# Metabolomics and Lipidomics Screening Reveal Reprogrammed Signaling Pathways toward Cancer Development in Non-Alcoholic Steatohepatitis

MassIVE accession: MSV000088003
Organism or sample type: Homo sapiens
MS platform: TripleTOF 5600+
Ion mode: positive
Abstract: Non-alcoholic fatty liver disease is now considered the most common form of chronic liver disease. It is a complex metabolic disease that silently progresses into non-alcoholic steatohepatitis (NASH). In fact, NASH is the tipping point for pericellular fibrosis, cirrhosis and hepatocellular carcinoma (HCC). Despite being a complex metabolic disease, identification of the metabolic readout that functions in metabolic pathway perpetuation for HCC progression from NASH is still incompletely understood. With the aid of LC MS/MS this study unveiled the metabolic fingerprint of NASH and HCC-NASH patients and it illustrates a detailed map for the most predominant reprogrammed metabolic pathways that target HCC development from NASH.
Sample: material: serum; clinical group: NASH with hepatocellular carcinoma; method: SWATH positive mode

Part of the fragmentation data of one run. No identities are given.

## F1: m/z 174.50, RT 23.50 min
m/z 65.0350 63; 78.0349 58; 79.0487 47; 81.0678 107; 93.0611 63; 120.0730 115; 121.0328 58; 132.0800 61; 135.1026 137; 149.0227 89; 150.0408 48; 152.1011 65; 152.1389 98; 156.0792 107; 157.0842 82; 158.1008 125; 158.1532 999; 159.1547 100; 160.0978 66; 162.1312 50; 163.1309 100; 172.1147 138.

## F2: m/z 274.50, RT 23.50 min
m/z 57.0684 35; 81.0699 166; 83.0468 28; 121.1012 67; 131.0882 35; 135.1140 142; 137.1257 107; 149.0239 999; 150.0287 150; 205.0762 175; 251.2108 97; 263.2323 198.

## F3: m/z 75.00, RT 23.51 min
m/z 50.0135 64; 53.0382 33; 58.0257 68; 59.0533 470; 60.0428 999; 61.0405 121; 63.9925 48; 69.0425 163; 72.0788 25.

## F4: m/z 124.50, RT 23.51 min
m/z 51.0214 91; 57.0544 115; 59.0470 146; 60.0436 108; 65.0370 113; 69.0366 96; 72.0800 999; 73.0633 502; 77.0390 156; 80.0568 158; 92.0519 146; 93.0542 245; 95.0689 148; 100.0740 445; 106.0631 144; 107.0773 118; 108.0788 410; 109.0055 93; 109.0759 159; 110.0616 106; 121.0891 98; 122.0924 379.

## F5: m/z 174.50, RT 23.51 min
m/z 67.0583 120; 93.0703 131; 94.0723 85; 102.0923 178; 107.0846 182; 121.0388 85; 121.1041 162; 131.0831 89; 132.0924 134; 134.0999 90; 137.1305 172; 149.0200 95; 152.1478 229; 153.0848 96; 156.0802 121; 158.0971 210; 158.1570 999; 159.1576 111; 163.0441 75; 164.1430 125; 170.0968 166; 172.1196 103.

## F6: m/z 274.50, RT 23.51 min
m/z 57.0679 25; 67.0517 95; 81.0703 121; 95.0841 258; 109.1054 69; 135.1171 77; 149.0223 999; 149.1327 61; 150.0267 41; 205.0859 143; 261.2172 160; 263.2251 161.

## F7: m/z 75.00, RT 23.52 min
m/z 51.0219 42; 52.0277 64; 53.0356 29; 55.0544 22; 56.0478 44; 58.0261 23; 59.0480 207; 60.0428 999; 61.0396 110; 65.0361 32; 70.0601 74; 72.0824 66.

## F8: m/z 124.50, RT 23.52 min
m/z 55.0542 146; 59.0469 258; 60.0449 542; 65.0395 135; 66.0491 90; 67.0492 458; 69.0398 139; 69.0739 185; 72.0808 999; 73.0664 335; 77.0411 272; 79.0539 449; 91.0549 159; 93.0554 513; 102.0954 170; 103.9517 227; 106.0657 202; 107.0734 345; 108.0816 583; 109.0110 556; 109.0877 116; 122.0986 837.

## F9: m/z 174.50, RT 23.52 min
m/z 55.0531 30; 57.0727 48; 59.0467 24; 73.0651 109; 79.0518 35; 91.0543 46; 93.0700 31; 102.0909 97; 111.1178 33; 117.0592 103; 121.1010 35; 129.0827 72; 135.1133 185; 149.0181 87; 152.1473 30; 153.1058 39; 158.1016 80; 158.1553 999; 159.0922 20; 161.1207 82; 163.0369 41.

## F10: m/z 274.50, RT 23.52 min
m/z 55.0537 65; 81.0664 39; 93.0678 85; 95.0799 43; 107.0880 181; 149.0214 999; 205.0780 63; 263.2263 213; 270.2666 144.

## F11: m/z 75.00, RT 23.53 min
m/z 53.0387 27; 58.0289 57; 59.0510 277; 60.0448 999; 61.0420 134; 63.9983 31; 65.0418 30; 70.0650 159; 72.0801 64.

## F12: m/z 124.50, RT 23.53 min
m/z 59.0496 189; 60.0445 229; 65.0382 159; 66.0445 300; 72.0815 607; 73.0660 421; 77.0351 171; 79.0574 131; 88.0741 183; 92.0570 187; 93.0597 284; 96.0810 191; 100.0751 195; 101.0736 147; 106.0638 506; 107.0741 152; 108.0799 999; 109.0130 385; 110.0639 310; 114.0929 210; 120.0806 214; 122.0972 871.

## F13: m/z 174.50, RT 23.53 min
m/z 57.0693 82; 73.0666 41; 79.0524 64; 102.0948 121; 103.0968 73; 106.0646 98; 115.0508 26; 127.0627 108; 135.0958 28; 142.9940 86; 143.0693 86; 149.0270 250; 152.1411 29; 158.0942 196; 158.1542 999; 159.1578 290; 163.0406 231; 163.1217 92; 164.1422 216; 165.1390 123; 169.0877 93; 170.0863 236.

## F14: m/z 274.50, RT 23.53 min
m/z 57.0708 63; 67.0518 103; 69.0663 52; 81.0715 132; 83.0801 57; 95.0814 61; 105.0698 86; 109.0976 98; 119.0861 45; 121.1026 69; 123.1122 128; 135.1149 36; 137.1306 97; 149.0210 999; 150.0274 115; 165.1681 53; 201.0473 59; 205.0837 119; 245.2292 147; 261.2220 101; 263.2321 67; 270.2807 240.

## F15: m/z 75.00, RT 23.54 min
m/z 53.0400 115; 55.0554 100; 59.0472 106; 59.0532 157; 60.0448 999; 69.0452 151; 70.0657 114; 72.0441 77; 72.0801 77.

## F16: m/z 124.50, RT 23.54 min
m/z 59.0525 415; 60.0421 116; 65.0404 507; 66.0462 290; 72.0804 229; 73.0650 742; 77.0377 394; 79.0536 318; 80.0482 187; 93.0570 490; 100.0763 508; 107.0741 680; 108.0812 999; 109.0099 249; 109.0641 124; 110.0145 187; 114.0864 191; 117.0575 974; 120.0853 196; 121.0980 131; 122.0634 131; 122.0921 959.

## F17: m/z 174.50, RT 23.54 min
m/z 57.0675 82; 65.0396 75; 71.0460 78; 88.0224 87; 93.0656 149; 96.0793 121; 102.0872 110; 107.0793 64; 109.0936 129; 132.0422 142; 135.1073 180; 136.0973 324; 149.0233 399; 150.0303 113; 150.1220 76; 152.1386 363; 156.0927 116; 158.0981 78; 158.1534 999; 169.0859 201; 170.0900 163; 171.0676 81.

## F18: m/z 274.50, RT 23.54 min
m/z 55.0548 32; 57.0701 97; 81.0697 115; 95.0918 84; 147.1161 104; 149.0243 999; 177.1270 114; 201.0485 242; 205.0914 183; 251.2017 271.

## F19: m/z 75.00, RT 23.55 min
m/z 50.0186 79; 53.0369 122; 58.0307 99; 59.0500 85; 59.0641 57; 60.0454 999; 65.0395 30; 69.0429 356; 72.0405 94; 72.0797 173.

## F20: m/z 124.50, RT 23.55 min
m/z 57.0626 156; 59.0475 461; 60.0428 466; 65.0387 485; 72.0807 999; 73.0640 760; 77.0350 184; 78.0312 138; 82.0626 188; 86.0628 169; 89.0606 222; 92.0502 149; 93.0556 603; 94.0664 301; 100.0740 575; 106.0612 484; 108.0808 596; 109.0085 628; 110.0590 384; 113.1035 220; 121.0739 228; 122.0949 980.

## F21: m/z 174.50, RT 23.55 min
m/z 57.0702 113; 73.0639 137; 81.0754 96; 92.0522 61; 102.0934 65; 117.0588 139; 119.0823 70; 120.0821 70; 130.0683 73; 143.0683 128; 146.0935 103; 149.0227 157; 152.1407 237; 156.0767 106; 158.0915 215; 158.1516 999; 159.0781 81; 159.1556 107; 168.0836 110; 170.0931 126; 171.0878 154; 172.0923 140.

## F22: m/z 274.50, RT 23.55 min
m/z 57.0707 85; 67.0548 31; 95.0868 74; 97.1094 37; 137.1289 44; 149.0246 999; 150.0261 70; 251.2037 181.

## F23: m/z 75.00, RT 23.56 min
m/z 53.0376 51; 59.0478 81; 60.0428 999; 61.0422 224; 63.9959 28; 65.0395 28; 69.0457 117; 70.0598 30; 72.0441 60.

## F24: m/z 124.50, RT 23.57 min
m/z 55.0537 76; 58.0274 59; 58.0644 118; 59.0480 158; 60.0440 644; 61.0372 121; 65.0401 209; 72.0810 839; 73.0631 799; 77.0375 90; 92.0524 75; 100.0704 544; 103.0567 157; 106.0648 507; 108.0814 999; 109.0108 324; 109.1024 215; 114.0888 138; 120.0785 340; 121.0837 396; 122.0530 86; 122.0949 546.

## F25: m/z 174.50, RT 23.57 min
m/z 55.0495 58; 73.0638 76; 89.0589 56; 100.0727 98; 102.0912 99; 133.0860 204; 135.0987 91; 137.1322 69; 145.0847 166; 146.0679 71; 149.0208 108; 150.0925 72; 152.1393 146; 156.0785 74; 158.0945 148; 158.1513 999; 159.1535 149; 162.0878 151; 162.1222 125; 165.0500 76; 171.1451 103; 172.0964 220.

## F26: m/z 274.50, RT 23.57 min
m/z 67.0514 81; 81.0614 266; 93.0665 48; 109.0936 257; 121.0964 163; 123.1125 55; 149.0232 999; 150.0233 60; 201.0481 210; 270.2713 162.

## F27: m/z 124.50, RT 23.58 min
m/z 55.0505 160; 60.0439 365; 65.0403 465; 66.0444 233; 72.0800 307; 73.0635 773; 77.0434 381; 81.0663 194; 86.0565 200; 88.0739 135; 100.0740 325; 103.0538 440; 106.0644 706; 107.0601 223; 108.0812 563; 109.0107 904; 110.0619 455; 114.0934 269; 116.0480 155; 121.0791 158; 122.0616 238; 122.0976 999.

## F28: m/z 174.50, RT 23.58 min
m/z 57.0721 25; 73.0640 53; 77.0387 30; 79.0540 30; 83.0878 31; 102.0919 97; 116.1080 48; 130.0631 26; 134.0978 26; 135.1054 131; 149.0198 41; 158.0984 171; 158.1544 999; 159.1615 28; 161.1434 43; 163.1220 65; 164.1373 65; 170.0824 29; 170.1041 44; 171.0931 59; 172.1082 155.

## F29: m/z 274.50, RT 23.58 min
m/z 67.0505 134; 81.0676 147; 95.0802 159; 105.0705 42; 109.0993 85; 149.0218 999; 150.0214 248; 163.1106 155; 163.1521 104; 204.1344 232.

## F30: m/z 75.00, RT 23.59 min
m/z 53.0376 90; 58.0258 124; 59.0479 379; 60.0439 999; 60.0788 32; 61.0448 64; 65.0360 132; 69.0440 392; 70.0627 103; 72.0798 244.
